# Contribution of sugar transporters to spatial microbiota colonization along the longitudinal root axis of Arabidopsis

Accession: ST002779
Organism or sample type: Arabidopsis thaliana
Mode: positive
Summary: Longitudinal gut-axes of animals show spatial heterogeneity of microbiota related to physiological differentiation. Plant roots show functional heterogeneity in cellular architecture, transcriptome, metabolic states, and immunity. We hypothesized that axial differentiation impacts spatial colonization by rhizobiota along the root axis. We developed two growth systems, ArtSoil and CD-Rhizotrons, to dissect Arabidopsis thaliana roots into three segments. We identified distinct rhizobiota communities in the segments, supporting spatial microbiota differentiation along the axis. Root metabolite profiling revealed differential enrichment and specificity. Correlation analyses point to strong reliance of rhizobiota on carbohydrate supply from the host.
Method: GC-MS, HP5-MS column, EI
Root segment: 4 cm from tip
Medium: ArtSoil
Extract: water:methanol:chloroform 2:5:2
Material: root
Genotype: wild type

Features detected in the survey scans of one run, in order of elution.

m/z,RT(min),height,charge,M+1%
278.127,19.84,1.0e4,-,-
87.059,19.84,9.9e3,-,-
405.167,19.84,9.3e3,-,-
211.074,19.84,8.9e3,-,-
213.075,19.84,8.9e3,-,-
391.169,19.84,8.6e3,-,-
323.148,19.84,8.6e3,-,-
368.631,19.84,8.4e3,-,-
70.033,19.84,8.4e3,-,-
194.087,19.84,8.2e3,-,-
284.119,19.84,7.9e3,-,-
269.098,19.84,7.6e3,-,-
421.191,19.84,7.5e3,-,-
369.440,19.84,7.4e3,-,-
67.017,19.84,7.1e3,-,-
315.122,19.84,7.0e3,-,-
382.169,19.84,7.0e3,-,-
60.031,19.84,6.9e3,-,-
276.108,19.84,6.8e3,-,-
432.156,19.84,6.4e3,-,-
73.330,19.84,6.1e3,-,-
394.170,19.84,6.1e3,-,-
176.051,19.84,6.0e3,-,-
525.227,19.84,5.7e3,-,-
395.177,19.84,5.6e3,-,-
126.044,19.84,5.5e3,-,-
371.349,19.84,5.4e3,-,-
329.125,19.84,5.1e3,-,-
392.167,19.84,4.8e3,-,-
82.074,19.84,4.8e3,-,-
351.145,19.84,4.7e3,-,-
309.133,19.84,4.7e3,-,-
311.117,19.84,4.7e3,-,-
95.040,19.84,4.6e3,-,-
165.073,19.84,4.5e3,-,-
168.053,19.84,4.4e3,-,-
330.140,19.84,4.3e3,-,-
635.258,19.84,4.2e3,-,-
723.298,19.84,4.1e3,-,-
517.206,19.84,4.0e3,-,-
427.142,19.84,4.0e3,-,-
248.989,19.84,4.0e3,-,-
100.029,19.84,3.9e3,-,-
193.209,19.84,3.9e3,-,-
738.316,19.84,3.8e3,-,-
302.123,19.84,3.8e3,-,-
337.130,19.84,3.8e3,-,-
422.194,19.84,3.8e3,-,-
680.313,19.84,3.7e3,-,-
68.024,19.84,3.7e3,-,-
80.054,19.84,3.6e3,-,-
327.104,19.84,3.6e3,-,-
214.078,19.84,3.4e3,-,-
559.227,19.84,3.4e3,-,-
316.126,19.84,3.3e3,-,-
367.155,19.84,2.5e4,-,-
115.048,19.84,2.0e4,-,-
335.148,19.84,1.8e4,1,27
208.031,19.84,1.8e4,-,-
400.981,19.84,1.7e4,1,41
379.156,19.84,1.6e4,-,-
187.072,19.84,1.6e4,-,-
209.029,19.84,1.3e4,-,-
97.030,19.84,1.3e4,-,-
128.059,19.84,9.0e3,-,-
99.056,19.84,8.9e3,-,-
235.096,19.84,8.8e3,-,-
371.123,19.84,8.6e3,-,-
213.072,19.84,8.0e3,-,-
380.158,19.84,8.0e3,-,-
197.062,19.84,7.8e3,-,-
288.114,19.84,7.6e3,-,-
225.052,19.84,7.5e3,-,-
297.102,19.84,7.2e3,-,-
65.038,19.84,6.6e3,-,-
285.120,19.84,6.6e3,-,-
267.100,19.84,6.4e3,-,-
433.077,19.84,5.6e3,-,-
475.209,19.84,5.3e3,-,-
383.163,19.84,5.3e3,-,-
374.400,19.84,5.3e3,-,-
458.967,19.84,5.2e3,-,-
88.033,19.84,5.2e3,-,-
95.044,19.84,5.2e3,-,-
195.074,19.84,5.2e3,-,-
407.175,19.84,5.0e3,-,-
217.558,19.84,5.0e3,-,-
417.153,19.84,4.7e3,-,-
66.020,19.84,4.4e3,-,-
325.983,19.84,4.4e3,-,-
188.074,19.84,4.2e3,-,-
162.076,19.84,3.8e3,-,-
264.103,19.84,3.8e3,-,-
419.163,19.84,3.5e3,-,-
369.117,19.85,2.3e4,-,-
415.030,19.85,1.9e4,1,38
266.998,19.85,1.8e4,1,29
326.968,19.85,1.5e4,-,-
370.116,19.85,1.1e4,-,-
324.983,19.85,1.1e4,-,-
